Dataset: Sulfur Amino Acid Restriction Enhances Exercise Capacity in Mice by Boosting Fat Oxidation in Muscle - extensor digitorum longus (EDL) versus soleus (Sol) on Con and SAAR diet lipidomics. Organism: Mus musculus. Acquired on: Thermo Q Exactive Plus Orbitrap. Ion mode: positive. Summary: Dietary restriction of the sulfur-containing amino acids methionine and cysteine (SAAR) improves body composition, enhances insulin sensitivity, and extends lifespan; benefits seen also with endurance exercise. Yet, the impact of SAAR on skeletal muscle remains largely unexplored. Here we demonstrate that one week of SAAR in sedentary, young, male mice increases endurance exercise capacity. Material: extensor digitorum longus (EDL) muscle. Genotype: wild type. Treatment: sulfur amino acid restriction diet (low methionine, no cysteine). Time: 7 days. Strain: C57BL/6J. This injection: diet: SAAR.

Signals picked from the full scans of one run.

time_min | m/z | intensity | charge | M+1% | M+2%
13.09 | 318.191 | 5.0e4 | - | - | -
13.09 | 985.881 | 4.8e4 | - | - | -
13.09 | 476.306 | 4.8e4 | - | - | -
13.09 | 740.579 | 4.7e4 | - | - | -
13.09 | 848.629 | 3.9e4 | - | - | -
13.09 | 305.157 | 3.5e4 | - | - | -
13.12 | 618.227 | 3.0e5 | - | - | -
13.12 | 744.261 | 1.9e5 | 1 | 58 | 47
13.12 | 824.780 | 1.7e5 | 1 | 55 | -
13.12 | 810.765 | 1.7e5 | 1 | 46 | -
13.12 | 695.443 | 1.6e5 | 1 | 48 | -
13.12 | 695.349 | 1.2e5 | - | - | -
13.12 | 838.796 | 9.9e4 | - | - | -
13.12 | 852.812 | 8.4e4 | - | - | -
13.12 | 812.558 | 6.0e4 | - | - | -
13.12 | 796.750 | 5.6e4 | - | - | -
13.12 | 783.551 | 4.2e4 | - | - | -
13.14 | 798.765 | 2.4e5 | 1 | 58 | -
13.16 | 736.491 | 2.5e5 | 1 | 41 | -
13.16 | 911.513 | 9.7e4 | - | - | -
13.16 | 906.605 | 6.0e4 | - | - | -
13.16 | 808.487 | 5.9e4 | - | - | -
13.16 | 884.493 | 5.8e4 | - | - | -
13.16 | 837.574 | 5.5e4 | - | - | -
13.19 | 805.748 | 1.8e5 | - | - | -
13.19 | 802.534 | 1.8e5 | - | - | -
13.21 | 814.776 | 1.6e5 | - | - | -
13.21 | 685.056 | 1.5e5 | 1 | 52 | -
13.21 | 289.292 | 9.4e4 | - | - | -
13.21 | 681.579 | 7.7e4 | - | - | -
13.23 | 858.765 | 2.7e5 | 1 | 72 | -
13.23 | 723.580 | 2.3e5 | 1 | 53 | -
13.23 | 686.199 | 1.8e5 | 1 | 59 | -
13.23 | 873.784 | 1.1e5 | 1 | 47 | -
13.26 | 812.722 | 1.6e5 | 1 | 53 | -
13.26 | 641.493 | 9.3e4 | - | - | -
13.26 | 886.796 | 7.1e4 | - | - | -
13.26 | 272.185 | 6.1e4 | - | - | -
13.26 | 572.436 | 5.7e4 | - | - | -
13.28 | 613.460 | 1.8e5 | 1 | 51 | -
13.28 | 620.492 | 1.7e5 | 1 | 37 | -
13.28 | 867.584 | 8.6e4 | - | - | -
13.28 | 815.778 | 8.5e4 | - | - | -
13.28 | 318.191 | 6.4e4 | - | - | -
13.28 | 740.723 | 5.3e4 | - | - | -
13.28 | 266.284 | 4.4e4 | - | - | -
13.30 | 590.481 | 1.4e5 | - | - | -
13.30 | 872.781 | 1.4e5 | - | - | -
13.30 | 569.363 | 1.3e5 | - | - | -
13.30 | 685.045 | 1.1e5 | - | - | -
13.30 | 589.460 | 1.1e5 | - | - | -
13.30 | 363.310 | 6.1e4 | - | - | -
13.30 | 638.607 | 5.8e4 | - | - | -
13.30 | 948.718 | 4.7e4 | - | - | -
13.33 | 462.146 | 1.3e5 | - | - | -
13.33 | 446.347 | 6.9e4 | - | - | -
13.33 | 813.497 | 6.8e4 | - | - | -
13.33 | 737.546 | 5.8e4 | - | - | -
13.33 | 427.378 | 5.2e4 | - | - | -
13.33 | 490.228 | 4.9e4 | - | - | -
13.35 | 878.569 | 2.7e5 | 1 | 50 | -
13.35 | 679.449 | 1.8e5 | 1 | 59 | -
13.35 | 312.362 | 1.1e5 | - | - | -
13.35 | 445.119 | 8.7e4 | - | - | -
13.35 | 696.698 | 8.4e4 | - | - | -
13.35 | 752.536 | 8.1e4 | - | - | -
13.35 | 431.242 | 6.2e4 | - | - | -
13.35 | 705.635 | 5.9e4 | - | - | -
13.35 | 453.224 | 4.8e4 | - | - | -
13.35 | 305.157 | 3.8e4 | - | - | -
13.37 | 784.488 | 2.6e5 | 1 | 38 | -
13.37 | 814.535 | 1.3e5 | 1 | 64 | -
13.37 | 385.349 | 8.6e4 | - | - | -
13.37 | 658.510 | 8.2e4 | - | - | -
13.37 | 646.379 | 7.3e4 | - | - | -
13.37 | 766.533 | 6.9e4 | - | - | -
13.37 | 344.315 | 6.4e4 | - | - | -
13.37 | 726.611 | 5.9e4 | - | - | -
13.37 | 631.574 | 5.7e4 | - | - | -
13.37 | 751.072 | 5.2e4 | - | - | -
13.37 | 624.236 | 4.9e4 | - | - | -
13.37 | 430.279 | 4.5e4 | - | - | -
13.40 | 812.706 | 1.1e5 | - | - | -
13.40 | 766.553 | 8.4e4 | - | - | -
13.40 | 806.470 | 7.7e4 | - | - | -
13.40 | 536.165 | 6.1e4 | - | - | -
13.42 | 729.590 | 2.3e5 | 1 | 44 | -
13.42 | 998.288 | 2.3e5 | 1 | 64 | -
13.42 | 760.201 | 7.7e4 | - | - | -
13.42 | 738.507 | 7.3e4 | - | - | -
13.42 | 876.550 | 4.8e4 | - | - | -
13.44 | 768.553 | 2.7e5 | 1 | 45 | -
13.44 | 727.711 | 6.0e4 | - | - | -
13.47 | 937.529 | 9.9e4 | - | - | -
13.47 | 762.699 | 7.8e4 | - | - | -
13.47 | 478.280 | 7.5e4 | - | - | -
13.47 | 749.685 | 5.6e4 | - | - | -
13.47 | 691.979 | 4.4e4 | - | - | -
13.49 | 520.436 | 2.7e5 | 1 | 35 | -
13.49 | 534.451 | 2.5e5 | 1 | 34 | -
